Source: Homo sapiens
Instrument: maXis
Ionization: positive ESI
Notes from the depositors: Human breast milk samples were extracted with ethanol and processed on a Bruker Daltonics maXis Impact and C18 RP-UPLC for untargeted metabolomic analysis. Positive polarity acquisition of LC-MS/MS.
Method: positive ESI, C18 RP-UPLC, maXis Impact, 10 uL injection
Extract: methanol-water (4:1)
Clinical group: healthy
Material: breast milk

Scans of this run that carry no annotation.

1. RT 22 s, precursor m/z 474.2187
mz: [86.097, 127.039, 132.077, 132.101, 133.105, 145.052, 163.058, 221.016]
relInt: [35, 5, 7, 100, 11, 6, 6, 3]

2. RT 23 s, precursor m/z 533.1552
mz: [161.028, 182.033, 191.039, 200.044, 242.053, 261.029, 263.060, 272.065, 279.041, 281.069, 321.050, 344.084, 353.091, 354.093, 362.097, 363.059, 363.099, 381.070]
relInt: [3, 23, 38, 24, 5, 8, 28, 38, 12, 27, 15, 10, 35, 5, 100, 5, 7, 6]

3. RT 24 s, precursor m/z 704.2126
mz: [145.048, 163.060, 325.113, 353.091, 362.096, 363.098, 365.105, 366.108]
relInt: [4, 14, 4, 6, 35, 3, 100, 6]

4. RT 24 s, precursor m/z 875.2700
mz: [362.096, 363.099, 533.154, 533.659]
relInt: [100, 7, 11, 4]

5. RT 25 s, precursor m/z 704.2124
mz: [145.049, 163.060, 272.065, 325.111, 353.091, 362.096, 363.098, 365.105, 366.108]
relInt: [5, 12, 3, 5, 6, 37, 3, 100, 6]

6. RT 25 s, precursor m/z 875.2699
mz: [353.090, 362.096, 363.099, 533.153, 533.655]
relInt: [4, 100, 6, 13, 5]

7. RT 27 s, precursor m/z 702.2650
mz: [145.049, 163.060, 164.063, 263.060, 272.066, 281.071, 325.112, 343.122, 353.092, 362.096, 363.099, 365.104]
relInt: [13, 39, 4, 4, 7, 7, 15, 4, 15, 100, 6, 10]

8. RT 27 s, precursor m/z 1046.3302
mz: [163.059, 325.110, 343.123, 362.096, 363.098, 364.090, 365.104, 533.153, 533.655, 534.155]
relInt: [4, 7, 6, 100, 9, 4, 11, 42, 18, 6]

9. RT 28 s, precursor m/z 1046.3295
mz: [325.112, 343.125, 362.097, 363.101, 365.106, 533.153, 533.657, 534.167]
relInt: [4, 4, 100, 7, 14, 48, 21, 4]

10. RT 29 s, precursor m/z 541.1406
mz: [127.038, 145.054, 163.056, 216.977, 234.985, 263.039, 271.042, 277.001, 278.006, 279.035, 280.052, 289.002, 295.010, 301.000, 319.003, 325.115, 337.024, 338.033, 362.079, 370.083, 379.032, 397.044]
relInt: [17, 10, 10, 15, 24, 9, 13, 100, 11, 9, 28, 14, 31, 16, 11, 10, 31, 18, 9, 9, 36, 61]

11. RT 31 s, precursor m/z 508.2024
mz: [103.054, 120.080, 121.084, 127.037, 131.047, 145.048, 149.062, 163.063, 166.086, 167.089, 191.038, 365.104]
relInt: [3, 100, 9, 5, 4, 4, 4, 4, 71, 9, 3, 8]

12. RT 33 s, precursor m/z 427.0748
mz: [98.976, 152.021, 158.996, 161.014, 168.065, 170.997, 177.007, 189.005, 190.009, 191.033, 201.008, 203.019, 208.021, 219.010, 237.029, 255.043, 261.028, 263.046, 279.035, 280.036, 307.035, 353.094]
relInt: [12, 8, 7, 10, 8, 40, 7, 12, 8, 8, 17, 24, 10, 8, 19, 11, 90, 8, 100, 7, 8, 7]

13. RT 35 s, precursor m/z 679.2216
mz: [337.105, 365.104, 366.108, 435.124]
relInt: [11, 100, 16, 3]

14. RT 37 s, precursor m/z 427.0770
mz: [127.042, 158.995, 170.995, 175.021, 179.023, 185.013, 191.038, 195.014, 200.040, 201.006, 202.963, 203.019, 205.023, 207.016, 219.017, 237.029, 249.031, 261.027, 262.033, 279.038, 280.067, 321.052]
relInt: [5, 10, 15, 7, 7, 14, 5, 13, 5, 17, 5, 8, 4, 10, 5, 7, 7, 80, 6, 100, 5, 7]

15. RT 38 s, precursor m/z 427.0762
mz: [116.986, 157.013, 158.998, 170.028, 170.999, 171.992, 177.007, 185.018, 189.008, 201.010, 203.019, 211.021, 215.015, 219.014, 237.031, 261.027, 264.062, 273.029, 279.040, 280.042, 297.051, 321.054]
relInt: [9, 8, 12, 9, 36, 8, 25, 13, 38, 9, 9, 7, 8, 20, 22, 100, 7, 8, 86, 15, 7, 8]

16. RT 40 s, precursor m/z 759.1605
mz: [191.045, 195.035, 261.026, 264.070, 279.044, 280.048, 321.051, 322.054, 333.046, 365.102, 393.082, 417.046, 419.050, 424.023, 435.059, 436.063, 437.056, 453.479, 469.954, 483.101, 484.119, 603.149]
relInt: [10, 8, 29, 7, 30, 10, 68, 8, 9, 24, 11, 38, 13, 9, 39, 11, 7, 8, 7, 100, 15, 59]

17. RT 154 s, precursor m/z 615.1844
mz: [301.073, 337.104, 338.109]
relInt: [20, 100, 22]

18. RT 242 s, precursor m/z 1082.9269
mz: [169.133, 197.128, 211.143, 280.163, 298.173, 372.155, 415.255, 426.236, 448.229, 485.237, 572.332, 701.872, 729.394, 757.914, 784.952, 785.445, 785.944, 839.447, 839.950, 862.473, 933.511, 934.527]
relInt: [47, 100, 49, 40, 62, 37, 50, 85, 54, 67, 73, 45, 66, 39, 44, 47, 53, 56, 43, 79, 41, 38]

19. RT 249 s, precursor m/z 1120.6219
mz: [199.183, 227.173, 243.109, 280.164, 408.221, 426.233, 448.229, 469.278, 572.326, 572.828, 598.319, 711.405, 758.420, 784.946, 785.440, 824.491, 862.473, 863.475, 895.986, 896.490, 1109.115, 1120.627]
relInt: [93, 82, 67, 57, 70, 72, 48, 49, 90, 73, 69, 62, 50, 85, 100, 58, 99, 62, 48, 83, 54, 64]

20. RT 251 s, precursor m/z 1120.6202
mz: [197.126, 199.182, 205.116, 227.176, 243.109, 280.165, 298.178, 341.218, 415.252, 426.232, 485.235, 572.830, 598.322, 691.359, 711.407, 758.416, 784.937, 785.444, 862.476, 895.988, 896.494, 1120.619]
relInt: [47, 72, 43, 75, 59, 45, 43, 43, 43, 85, 63, 43, 69, 44, 65, 47, 89, 60, 100, 56, 41, 55]

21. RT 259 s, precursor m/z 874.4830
mz: [136.075, 169.132, 183.147, 199.180, 205.118, 211.144, 227.175, 243.104, 252.107, 280.162, 340.261, 365.202, 372.152, 415.255, 456.280, 485.233, 572.331, 691.348, 711.401, 729.410, 862.471, 863.472]
relInt: [15, 31, 41, 100, 19, 28, 99, 22, 23, 29, 18, 17, 14, 16, 15, 20, 20, 16, 29, 18, 21, 15]

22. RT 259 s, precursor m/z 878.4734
mz: [86.094, 110.070, 169.129, 183.151, 199.181, 200.180, 205.118, 211.143, 226.082, 227.175, 228.134, 228.178, 243.108, 252.108, 325.182, 341.218, 356.194, 371.194, 415.252, 485.222, 598.316, 783.053]
relInt: [17, 12, 9, 17, 100, 14, 11, 21, 9, 64, 20, 13, 15, 11, 10, 12, 13, 12, 15, 9, 10, 10]

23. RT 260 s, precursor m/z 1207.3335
mz: [110.071, 214.147, 291.209, 319.198, 412.229, 415.249, 432.286, 448.234, 784.945, 860.974, 862.481, 999.054, 999.559, 1000.059, 1143.658, 1144.658, 1188.651, 1188.978, 1189.328, 1189.652, 1189.990, 1190.351]
relInt: [21, 11, 31, 16, 12, 15, 17, 21, 13, 12, 17, 14, 16, 13, 14, 18, 27, 63, 100, 29, 30, 12]

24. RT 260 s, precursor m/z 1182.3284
mz: [157.133, 185.127, 298.212, 299.213, 411.295, 415.254, 426.233, 448.231, 464.225, 636.365, 653.396, 666.362, 740.376, 782.442, 784.939, 785.445, 862.477, 863.483, 866.971, 1143.649, 1144.652, 1182.327]
relInt: [35, 74, 100, 21, 22, 17, 35, 16, 18, 16, 17, 16, 18, 20, 39, 28, 47, 20, 16, 45, 36, 28]

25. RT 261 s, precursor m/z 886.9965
mz: [136.076, 157.137, 169.131, 183.149, 185.128, 197.129, 205.117, 211.145, 230.113, 252.107, 280.167, 282.181, 298.177, 298.212, 334.186, 413.731, 426.232, 448.228, 519.267, 572.325, 729.405, 862.478]
relInt: [37, 26, 40, 44, 100, 47, 53, 31, 28, 31, 67, 26, 25, 83, 27, 26, 33, 33, 25, 34, 45, 35]

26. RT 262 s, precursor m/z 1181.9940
mz: [157.133, 185.127, 252.111, 280.167, 298.212, 411.300, 415.255, 426.237, 427.236, 448.233, 464.219, 653.397, 740.376, 784.938, 785.446, 862.483, 863.483, 1008.591, 1143.646, 1144.647, 1145.658, 1181.987]
relInt: [16, 53, 17, 23, 100, 19, 26, 21, 18, 19, 17, 17, 19, 18, 23, 36, 21, 18, 33, 32, 15, 16]

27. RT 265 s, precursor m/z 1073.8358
mz: [136.073, 169.132, 197.129, 205.117, 230.110, 280.164, 281.171, 298.178, 365.208, 408.229, 415.252, 426.232, 443.226, 572.331, 572.833, 636.361, 658.366, 729.407, 785.445, 862.479, 863.483, 933.518]
relInt: [41, 60, 47, 41, 30, 100, 31, 58, 32, 53, 30, 90, 31, 51, 29, 30, 30, 59, 35, 75, 53, 30]

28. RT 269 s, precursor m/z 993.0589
mz: [169.132, 197.128, 205.117, 230.113, 280.165, 282.181, 298.178, 325.187, 408.224, 415.255, 426.233, 448.229, 495.293, 509.304, 572.331, 572.827, 603.844, 608.378, 721.463, 729.404, 862.476, 933.513]
relInt: [75, 83, 80, 50, 100, 46, 57, 49, 42, 42, 75, 40, 50, 45, 96, 74, 43, 52, 41, 49, 89, 44]

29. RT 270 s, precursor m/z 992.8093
mz: [136.075, 169.133, 183.148, 197.128, 205.118, 211.144, 230.113, 280.165, 282.181, 298.176, 325.187, 396.223, 426.235, 448.230, 509.307, 572.328, 572.829, 603.346, 608.376, 721.460, 729.403, 862.478]
relInt: [52, 92, 64, 100, 77, 53, 48, 99, 45, 61, 59, 45, 73, 55, 46, 79, 49, 57, 65, 62, 63, 72]

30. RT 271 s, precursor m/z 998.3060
mz: [169.133, 197.128, 205.120, 211.143, 280.165, 296.195, 298.176, 325.187, 396.224, 415.256, 448.229, 495.293, 509.304, 572.332, 603.350, 603.847, 608.373, 721.458, 729.407, 862.477, 863.485, 998.310]
relInt: [84, 100, 54, 37, 58, 33, 48, 63, 40, 35, 45, 57, 31, 33, 45, 39, 40, 53, 31, 47, 32, 69]
